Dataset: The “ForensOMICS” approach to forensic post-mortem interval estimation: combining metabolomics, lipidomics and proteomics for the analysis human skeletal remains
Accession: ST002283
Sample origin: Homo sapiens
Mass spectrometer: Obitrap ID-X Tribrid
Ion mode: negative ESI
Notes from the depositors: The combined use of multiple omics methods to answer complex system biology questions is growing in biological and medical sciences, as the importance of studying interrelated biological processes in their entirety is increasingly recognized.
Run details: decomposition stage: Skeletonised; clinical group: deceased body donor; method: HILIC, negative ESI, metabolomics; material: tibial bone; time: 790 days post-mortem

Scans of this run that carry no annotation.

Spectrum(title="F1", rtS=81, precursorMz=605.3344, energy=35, mz=[91.0189, 100.9329, 109.9351, 158.9743, 159.9410, 292.1622, 584.1139], ab=[21, 91, 19, 100, 21, 26, 25])

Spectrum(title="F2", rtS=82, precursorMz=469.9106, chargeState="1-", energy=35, mz=[77.0115, 93.0735, 113.1462, 129.9750, 252.9305, 306.3216, 331.2733], ab=[30, 34, 31, 100, 31, 31, 33])

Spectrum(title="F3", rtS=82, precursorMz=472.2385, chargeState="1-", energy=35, mz=[73.8928, 87.9043, 101.9343, 153.8631, 302.1849, 356.8049], ab=[96, 82, 86, 86, 89, 100])

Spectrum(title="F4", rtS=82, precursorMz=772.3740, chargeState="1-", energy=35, mz=[88.1098, 100.9328, 107.1128, 115.9200, 123.8776, 137.9767, 158.9747, 167.0467, 251.8981, 287.1168, 293.0981, 432.4709, 462.2839], ab=[32, 51, 55, 52, 51, 58, 100, 65, 62, 83, 62, 92, 94])

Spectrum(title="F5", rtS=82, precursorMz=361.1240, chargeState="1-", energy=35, mz=[61.9878, 107.0522, 183.9894, 311.1499], ab=[100, 7, 6, 8])

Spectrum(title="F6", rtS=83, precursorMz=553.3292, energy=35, mz=[78.0502, 115.9197, 124.8522, 135.0825, 149.9343, 255.0739, 328.3978, 462.8268], ab=[56, 100, 57, 56, 60, 64, 60, 67])

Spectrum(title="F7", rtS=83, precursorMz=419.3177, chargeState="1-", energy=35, mz=[82.9126, 82.9887, 89.0238, 129.9695, 148.9561, 159.1122, 177.1299, 288.1745, 347.1124, 357.2820, 375.2733, 391.9430], ab=[11, 11, 100, 12, 30, 12, 11, 11, 12, 27, 14, 12])

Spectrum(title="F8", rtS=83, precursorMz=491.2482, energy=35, mz=[100.9329, 115.9200, 127.0946, 153.9184, 158.9745, 219.0253, 244.0466, 247.2751, 331.2647, 402.8528, 417.4922, 445.3523, 460.0587, 470.6503], ab=[100, 52, 7, 7, 93, 8, 7, 7, 9, 7, 7, 10, 8, 8])

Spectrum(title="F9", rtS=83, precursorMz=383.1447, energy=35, mz=[84.0086, 116.9554, 147.8846, 189.8624], ab=[100, 60, 61, 58])

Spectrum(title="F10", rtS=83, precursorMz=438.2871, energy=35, mz=[78.9080, 94.8817, 140.0033, 244.8694, 287.9566, 302.1082, 306.2417], ab=[82, 100, 73, 87, 87, 88, 77])

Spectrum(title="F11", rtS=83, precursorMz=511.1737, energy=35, mz=[102.9562, 205.9843, 238.9312, 315.0611, 333.0718, 392.0829, 444.7038, 465.1692], ab=[36, 13, 16, 37, 100, 15, 13, 61])

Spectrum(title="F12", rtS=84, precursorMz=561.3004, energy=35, mz=[73.9552, 91.9959, 136.9123, 190.8030, 426.0203, 435.6579], ab=[67, 67, 78, 69, 74, 100])

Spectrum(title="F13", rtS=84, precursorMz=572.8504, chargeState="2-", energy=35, mz=[147.2646, 147.2911, 147.3002, 147.3095, 147.3190, 147.3288, 147.3370, 164.9266, 173.4031, 173.4121, 251.1462, 299.8236, 368.8885, 526.3369], ab=[17, 18, 26, 69, 33, 19, 18, 21, 100, 36, 17, 19, 22, 64])

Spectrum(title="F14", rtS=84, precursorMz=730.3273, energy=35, mz=[115.9208, 158.9754, 167.0654, 263.9420, 367.7089, 462.2886, 552.3375, 577.7081, 594.3873, 652.6171, 684.4354], ab=[35, 57, 31, 32, 30, 100, 74, 29, 31, 34, 83])

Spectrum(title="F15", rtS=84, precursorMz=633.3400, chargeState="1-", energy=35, mz=[107.0201, 115.0822, 127.8918, 248.2413, 257.9948, 268.2839], ab=[90, 83, 93, 98, 100, 87])

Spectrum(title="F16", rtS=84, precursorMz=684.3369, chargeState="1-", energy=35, mz=[112.9847, 128.8430, 262.0157, 506.3190, 607.8602, 628.0117], ab=[100, 46, 45, 77, 47, 51])

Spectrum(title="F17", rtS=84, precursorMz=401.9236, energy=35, mz=[129.9749, 131.0126, 132.1016, 174.9339, 192.2013, 227.9810, 260.9302, 295.3356, 358.2389], ab=[100, 45, 36, 35, 35, 41, 42, 42, 36])

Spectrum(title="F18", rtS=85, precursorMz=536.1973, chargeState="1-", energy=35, mz=[100.9328, 106.9798, 152.8642, 225.9983, 248.7269, 356.2787, 358.0948, 490.1914], ab=[43, 46, 41, 74, 48, 43, 100, 95])

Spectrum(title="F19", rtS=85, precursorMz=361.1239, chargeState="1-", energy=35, mz=[61.9878, 74.0077, 105.9443, 296.1729, 310.3296], ab=[100, 9, 9, 8, 9])

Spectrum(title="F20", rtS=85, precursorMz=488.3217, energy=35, mz=[84.9673, 101.0620, 103.1310, 105.9896, 118.1117, 164.8470, 299.8246, 385.7269], ab=[82, 86, 91, 80, 79, 93, 100, 95])

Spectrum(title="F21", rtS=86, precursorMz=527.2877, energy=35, mz=[90.1106, 104.8928, 132.1344, 186.9284, 218.0466, 250.2347, 254.9156, 322.9027, 326.2636, 391.2323, 481.2836], ab=[12, 12, 13, 50, 12, 13, 40, 28, 12, 100, 38])

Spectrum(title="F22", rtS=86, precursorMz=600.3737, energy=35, mz=[102.8825, 149.0107, 251.7289, 395.9427, 480.2939, 484.9934], ab=[62, 74, 75, 82, 98, 100])

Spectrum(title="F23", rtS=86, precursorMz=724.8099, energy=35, mz=[112.9857, 178.8893, 248.8996, 283.2428, 407.2949, 409.9461, 429.5208, 550.3945, 612.2597], ab=[100, 71, 92, 81, 89, 72, 76, 72, 82])

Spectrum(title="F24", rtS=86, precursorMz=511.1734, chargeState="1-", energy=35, mz=[80.1154, 84.8989, 85.9133, 102.9561, 153.9669, 175.8029, 225.9991, 238.9302, 248.9135, 292.3499, 315.0611, 324.0626, 333.0716, 465.1682], ab=[7, 9, 8, 16, 9, 8, 10, 12, 8, 8, 39, 8, 100, 78])

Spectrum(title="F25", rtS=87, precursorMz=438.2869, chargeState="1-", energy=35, mz=[135.8836, 171.8245, 178.0641, 232.9668, 242.0009, 369.1548], ab=[87, 69, 85, 100, 91, 96])

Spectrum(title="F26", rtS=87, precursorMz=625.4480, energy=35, mz=[221.1532, 236.1041, 284.9302, 293.1744, 311.7134, 315.0608, 318.0498, 447.1577, 462.4983, 471.1121, 534.5089, 567.5911], ab=[100, 72, 30, 80, 22, 36, 23, 42, 25, 21, 23, 23])

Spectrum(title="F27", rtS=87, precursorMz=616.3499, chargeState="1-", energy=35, mz=[78.9585, 110.0276, 204.9259, 216.0959, 480.2934, 481.2968, 482.2961, 572.3461], ab=[18, 23, 21, 18, 32, 37, 100, 66])

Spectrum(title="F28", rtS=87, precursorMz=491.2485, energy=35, mz=[100.9329, 115.9200, 158.9746, 235.2837, 241.2277, 331.2667, 385.9026, 445.3522], ab=[96, 47, 100, 9, 7, 11, 9, 17])

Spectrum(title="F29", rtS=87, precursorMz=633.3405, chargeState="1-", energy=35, mz=[84.8443, 90.7964, 98.5303, 118.6172, 156.0155, 173.0269, 173.4032, 173.4122, 173.9381, 226.4594, 479.5915], ab=[12, 13, 12, 13, 16, 15, 100, 27, 14, 14, 14])

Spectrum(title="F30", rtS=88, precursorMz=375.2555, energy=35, mz=[90.9587, 102.9564, 229.0428, 357.2811], ab=[46, 100, 42, 48])

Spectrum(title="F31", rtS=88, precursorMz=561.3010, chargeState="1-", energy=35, mz=[185.9912, 229.8230, 240.2272, 551.0519], ab=[95, 87, 100, 88])

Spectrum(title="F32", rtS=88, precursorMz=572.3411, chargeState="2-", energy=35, mz=[173.4001, 173.4096, 179.6838, 254.4634, 480.2946, 486.5856, 508.3268, 526.3365, 621.7419, 716.1801, 751.9626, 918.4194, 924.4301, 1069.5582], ab=[36, 92, 11, 12, 47, 13, 23, 100, 14, 15, 12, 13, 13, 12])

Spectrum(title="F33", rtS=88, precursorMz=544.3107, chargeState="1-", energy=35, mz=[94.0346, 98.9596, 284.1931, 286.2504, 297.3686, 464.2855, 482.2947, 500.3070], ab=[14, 15, 15, 16, 18, 17, 84, 100])

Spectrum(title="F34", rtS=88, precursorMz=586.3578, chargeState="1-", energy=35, mz=[83.9733, 190.8740, 201.1160, 409.7680, 449.2701, 471.4350, 480.2963, 540.3521], ab=[28, 28, 28, 28, 28, 27, 73, 100])

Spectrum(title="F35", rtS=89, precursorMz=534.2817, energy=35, mz=[76.0987, 83.9637, 163.0144, 167.0500, 229.8878, 250.9226, 292.9105, 300.0693], ab=[84, 73, 73, 89, 78, 85, 100, 76])

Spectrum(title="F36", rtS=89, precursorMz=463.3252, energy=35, mz=[82.9410, 121.9333, 125.0299, 335.1127, 388.2454], ab=[96, 90, 91, 100, 89])

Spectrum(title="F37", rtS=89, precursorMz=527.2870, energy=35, mz=[84.0560, 92.1193, 109.1269, 119.0542, 183.8122, 186.9287, 254.9155, 300.7968, 323.3126, 341.9928, 391.2329, 431.1545, 481.2825, 492.7167], ab=[8, 8, 9, 10, 10, 17, 9, 10, 10, 11, 100, 9, 69, 9])

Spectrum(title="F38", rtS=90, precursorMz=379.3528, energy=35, mz=[67.0988, 84.0204, 146.9604, 159.0112, 174.9551, 201.9375, 305.8819, 329.1653], ab=[16, 14, 57, 17, 100, 16, 17, 16])

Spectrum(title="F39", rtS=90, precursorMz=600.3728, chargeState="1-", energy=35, mz=[138.9658, 145.9467, 251.2114, 261.1012, 480.2937, 535.9040, 554.3662, 586.3911, 595.2749], ab=[50, 40, 48, 42, 59, 46, 100, 45, 44])

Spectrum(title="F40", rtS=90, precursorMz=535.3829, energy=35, mz=[71.0892, 73.0678, 88.8644, 97.9084, 100.9331, 106.0861, 146.0768, 157.0741, 161.8645, 205.8341, 228.0416, 391.7477, 396.7989, 531.2064], ab=[87, 77, 75, 77, 100, 76, 80, 74, 78, 76, 82, 87, 80, 89])

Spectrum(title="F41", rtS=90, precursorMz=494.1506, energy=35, mz=[113.9415, 198.8278, 242.2024, 256.1459, 305.9097, 316.0483, 334.6910, 335.9268, 358.0934, 366.7171, 428.9293, 432.9940, 446.0056, 448.1455], ab=[37, 33, 32, 31, 33, 61, 31, 36, 53, 32, 35, 35, 36, 100])

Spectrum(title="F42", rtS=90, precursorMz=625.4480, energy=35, mz=[212.2470, 221.1537, 236.1044, 271.2199, 293.1742, 294.1069, 313.2865, 315.0613, 317.8088, 540.3361, 570.5181], ab=[33, 100, 85, 31, 86, 36, 28, 35, 32, 32, 37])

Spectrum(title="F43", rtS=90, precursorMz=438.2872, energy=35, mz=[82.9129, 107.8703, 188.9275, 215.8875, 407.0839], ab=[83, 74, 79, 100, 83])

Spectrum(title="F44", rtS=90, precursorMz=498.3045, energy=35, mz=[183.0853, 203.1084, 223.0332, 334.8228, 498.3048], ab=[67, 72, 73, 71, 100])

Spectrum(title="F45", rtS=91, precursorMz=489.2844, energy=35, mz=[68.9952, 112.9849, 125.0436], ab=[31, 100, 5])

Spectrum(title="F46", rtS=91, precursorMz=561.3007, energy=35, mz=[112.9849, 125.0066, 176.0966, 259.9014, 261.8300, 464.7957], ab=[100, 26, 22, 23, 23, 21])

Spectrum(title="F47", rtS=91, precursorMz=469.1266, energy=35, mz=[84.9332, 109.9068, 118.9623, 246.9168, 246.9336, 333.0720, 336.4172], ab=[60, 63, 61, 56, 55, 100, 56])

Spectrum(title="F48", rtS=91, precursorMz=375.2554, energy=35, mz=[295.1324, 321.2067, 357.8395, 360.0624], ab=[100, 22, 26, 40])

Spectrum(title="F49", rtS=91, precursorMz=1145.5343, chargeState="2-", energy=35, mz=[165.7334, 173.4066, 185.8970, 198.4017, 319.5639, 327.4024, 364.7294, 550.5938, 644.4520, 932.1268, 1554.2885, 1758.8497], ab=[11, 100, 12, 11, 20, 13, 15, 14, 14, 14, 14, 17])

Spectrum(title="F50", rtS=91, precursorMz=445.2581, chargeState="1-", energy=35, mz=[68.9952, 112.9849], ab=[38, 100])

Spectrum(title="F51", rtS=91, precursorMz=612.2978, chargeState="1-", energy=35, mz=[108.0732, 112.9849, 125.0181, 160.9246, 208.8409, 260.8448, 294.0218, 314.8934, 337.4002, 546.2029, 564.4721], ab=[8, 100, 8, 7, 7, 6, 7, 7, 7, 8, 8])

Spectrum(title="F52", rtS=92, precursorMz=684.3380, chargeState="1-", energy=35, mz=[100.0709, 112.9848, 125.0022, 265.7439, 277.7226, 478.4646], ab=[8, 100, 7, 7, 8, 8])

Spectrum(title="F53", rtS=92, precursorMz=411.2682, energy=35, mz=[125.0033, 141.9794, 156.8173, 314.1776], ab=[100, 81, 77, 89])

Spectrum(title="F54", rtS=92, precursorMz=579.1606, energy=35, mz=[112.9850, 122.9303, 150.1872, 280.9786], ab=[100, 15, 15, 18])

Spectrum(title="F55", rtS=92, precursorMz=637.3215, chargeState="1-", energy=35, mz=[112.9849, 128.0157, 169.9663, 292.2891, 316.3946, 338.0129, 359.0123, 365.7390, 373.2624, 426.9705, 461.0040, 475.4003, 547.0177], ab=[100, 17, 17, 16, 17, 16, 17, 16, 16, 16, 16, 15, 18])

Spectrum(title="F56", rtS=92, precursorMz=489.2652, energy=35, mz=[68.9952, 112.9849], ab=[32, 100])

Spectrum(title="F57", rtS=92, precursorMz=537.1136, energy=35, mz=[112.9849, 124.9968, 191.8313, 264.1885, 344.0624], ab=[100, 37, 39, 35, 39])

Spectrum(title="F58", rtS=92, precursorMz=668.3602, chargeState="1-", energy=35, mz=[112.9850, 197.0735, 276.7710, 573.0251], ab=[100, 22, 26, 25])

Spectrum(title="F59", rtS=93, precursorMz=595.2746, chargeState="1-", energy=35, mz=[112.9849, 143.8791, 196.2018, 268.0102, 272.0074, 553.0765, 572.1068], ab=[100, 22, 22, 22, 20, 26, 24])

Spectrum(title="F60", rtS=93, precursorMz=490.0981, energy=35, mz=[68.9952, 93.0303, 99.1349, 103.0446, 112.9849, 113.9883, 213.2317, 259.8479, 426.7617, 486.9260], ab=[27, 6, 5, 6, 100, 12, 6, 6, 6, 6])

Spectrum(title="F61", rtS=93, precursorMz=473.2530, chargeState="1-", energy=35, mz=[68.9952, 112.9849], ab=[32, 100])

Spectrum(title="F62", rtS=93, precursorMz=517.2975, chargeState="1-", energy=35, mz=[112.9849, 163.8180, 215.1632, 221.8237, 297.3120, 305.7126, 313.9117, 327.7488, 409.1812, 484.6955], ab=[100, 5, 5, 4, 5, 4, 5, 5, 5, 5])

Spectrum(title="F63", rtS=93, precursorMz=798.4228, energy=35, mz=[102.9318, 112.9851, 145.1050, 197.9493, 410.1962, 699.5970, 789.0938], ab=[48, 94, 66, 81, 78, 100, 97])

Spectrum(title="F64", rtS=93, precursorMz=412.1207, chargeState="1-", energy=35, mz=[68.9952, 112.9849, 113.9884], ab=[45, 100, 4])

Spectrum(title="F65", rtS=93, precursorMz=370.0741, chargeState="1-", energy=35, mz=[68.9952, 112.9849], ab=[51, 100])

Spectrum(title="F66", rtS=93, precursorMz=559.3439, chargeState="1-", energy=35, mz=[92.1203, 94.8737, 112.9849, 152.0120, 383.3708], ab=[8, 8, 100, 7, 8])

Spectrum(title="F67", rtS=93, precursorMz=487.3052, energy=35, mz=[68.9952, 78.9985, 112.9849, 160.0851, 189.8117, 218.2756], ab=[33, 6, 100, 7, 7, 6])

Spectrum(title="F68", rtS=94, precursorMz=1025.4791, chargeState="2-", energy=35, mz=[173.4077, 180.1497, 195.2748, 203.1297, 212.7064, 250.1357, 381.0967, 753.6428, 754.6528, 795.6586, 978.9846, 1025.4812, 1041.8634, 1859.9489], ab=[100, 13, 14, 14, 12, 17, 16, 19, 16, 17, 22, 45, 17, 17])

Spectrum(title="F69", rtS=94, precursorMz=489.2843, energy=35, mz=[68.9952, 112.9849], ab=[31, 100])

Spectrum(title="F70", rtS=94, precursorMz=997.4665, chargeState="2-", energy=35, mz=[173.4032, 185.3651, 206.6606, 225.7096, 261.4246, 262.3763, 304.0027, 320.7896, 347.8724, 369.4839, 389.6483, 951.4676, 973.9614, 997.4807], ab=[100, 18, 15, 16, 16, 18, 15, 16, 17, 18, 18, 22, 23, 56])

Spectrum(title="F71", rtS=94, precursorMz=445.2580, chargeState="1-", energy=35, mz=[68.9952, 112.9849], ab=[38, 100])

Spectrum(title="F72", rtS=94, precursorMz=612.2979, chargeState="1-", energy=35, mz=[79.1044, 112.9849, 134.9696, 135.1390, 166.8316, 228.1408, 406.8367, 568.3088], ab=[6, 100, 5, 7, 7, 7, 7, 9])

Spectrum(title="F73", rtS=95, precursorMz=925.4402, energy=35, mz=[104.8707, 130.9265, 213.0471, 377.2428, 529.5945, 617.1722, 634.4161, 925.4406], ab=[5, 8, 10, 11, 9, 10, 11, 100])

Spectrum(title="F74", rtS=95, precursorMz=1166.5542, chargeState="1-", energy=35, mz=[147.1821, 212.8082, 291.1122, 399.7325, 488.0592, 653.3616, 717.0269, 721.9470, 831.4732, 873.0350, 971.2225, 1009.3106, 1120.5541, 1166.5483], ab=[35, 38, 35, 39, 36, 45, 38, 39, 38, 47, 39, 43, 42, 100])

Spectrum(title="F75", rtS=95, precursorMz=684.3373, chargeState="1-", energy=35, mz=[96.0971, 112.9848, 160.9916, 372.8482, 474.8385, 517.8899, 673.8236, 684.3395], ab=[8, 100, 8, 9, 8, 9, 10, 11])

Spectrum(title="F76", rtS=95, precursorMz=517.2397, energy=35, mz=[112.9849, 517.2399], ab=[100, 22])

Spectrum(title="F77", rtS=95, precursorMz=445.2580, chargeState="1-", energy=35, mz=[68.9952, 112.9849, 113.9885, 114.9892], ab=[43, 100, 5, 6])

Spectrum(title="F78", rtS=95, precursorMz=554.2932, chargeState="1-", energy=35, mz=[73.9467, 112.9847, 366.7800, 460.8971, 554.2933], ab=[10, 14, 12, 13, 100])

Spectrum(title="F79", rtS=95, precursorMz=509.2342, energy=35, mz=[84.9569, 112.9850, 246.0328, 351.3647, 487.8059, 499.8365, 509.2322], ab=[25, 45, 29, 27, 28, 27, 100])

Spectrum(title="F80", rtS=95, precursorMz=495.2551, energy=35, mz=[112.9850, 118.9035, 118.9920, 131.0823, 153.8615, 162.9818, 209.8749, 278.0428, 302.1362, 302.2993, 331.2666, 433.4132, 495.2555], ab=[9, 39, 8, 7, 7, 16, 6, 7, 6, 7, 11, 7, 100])

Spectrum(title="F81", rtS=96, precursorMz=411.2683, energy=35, mz=[112.9850, 203.1429, 229.1286, 265.2570], ab=[100, 51, 55, 56])

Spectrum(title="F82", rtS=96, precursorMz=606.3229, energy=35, mz=[112.9847, 139.9038, 257.0446, 278.2000, 298.9916, 353.0977, 535.2350, 540.0583, 546.4980, 606.3240], ab=[14, 10, 11, 10, 11, 11, 12, 13, 12, 100])

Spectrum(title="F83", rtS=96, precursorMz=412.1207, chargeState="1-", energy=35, mz=[68.9952, 112.9849], ab=[43, 100])

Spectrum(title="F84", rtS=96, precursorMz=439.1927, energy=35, mz=[69.0014, 112.9850, 142.0390, 261.1144, 276.8572, 294.9821, 394.4207, 398.7932], ab=[41, 100, 43, 38, 39, 41, 45, 39])

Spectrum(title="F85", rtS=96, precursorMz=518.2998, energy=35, mz=[83.0528, 112.9849, 113.9881, 125.0106, 141.9451, 211.1525, 305.6837, 346.1865, 380.8805, 401.4138, 429.0292, 456.6507, 467.8177], ab=[7, 100, 15, 6, 6, 6, 6, 6, 6, 6, 6, 7, 6])

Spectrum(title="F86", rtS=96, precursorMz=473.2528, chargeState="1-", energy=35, mz=[68.9952, 78.0388, 105.8451, 106.1408, 112.9850, 151.8261, 266.7385, 365.2584, 427.1940, 437.2155], ab=[32, 6, 6, 5, 100, 5, 6, 6, 6, 8])

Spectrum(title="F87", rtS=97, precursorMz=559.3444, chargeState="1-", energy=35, mz=[112.9849, 113.9882, 524.2814], ab=[100, 8, 11])

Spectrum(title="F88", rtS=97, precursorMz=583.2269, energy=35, mz=[112.9850, 169.0721, 187.0831, 222.1234, 240.1337, 293.1246, 297.1557, 305.1234, 411.1979, 517.2397, 529.2415, 537.2848, 547.2502, 583.2255], ab=[27, 6, 8, 6, 8, 11, 15, 5, 10, 94, 11, 9, 100, 13])

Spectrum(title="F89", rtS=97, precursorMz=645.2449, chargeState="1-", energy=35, mz=[105.9843, 139.1735, 225.0172, 268.9816, 312.9715, 546.6219, 609.2975, 631.0962], ab=[7, 7, 7, 100, 32, 8, 18, 8])

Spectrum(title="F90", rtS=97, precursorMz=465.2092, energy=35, mz=[89.0238, 112.9849, 160.1716, 187.0970, 202.0118, 251.0234, 310.0784, 369.8019, 397.8876, 408.2282, 408.4655], ab=[100, 61, 31, 30, 32, 29, 31, 26, 31, 33, 32])

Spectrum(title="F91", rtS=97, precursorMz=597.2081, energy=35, mz=[112.9849, 262.0498, 402.4606, 446.2689, 466.3508, 551.2517, 551.2942, 585.4482], ab=[100, 13, 15, 15, 16, 17, 28, 12])
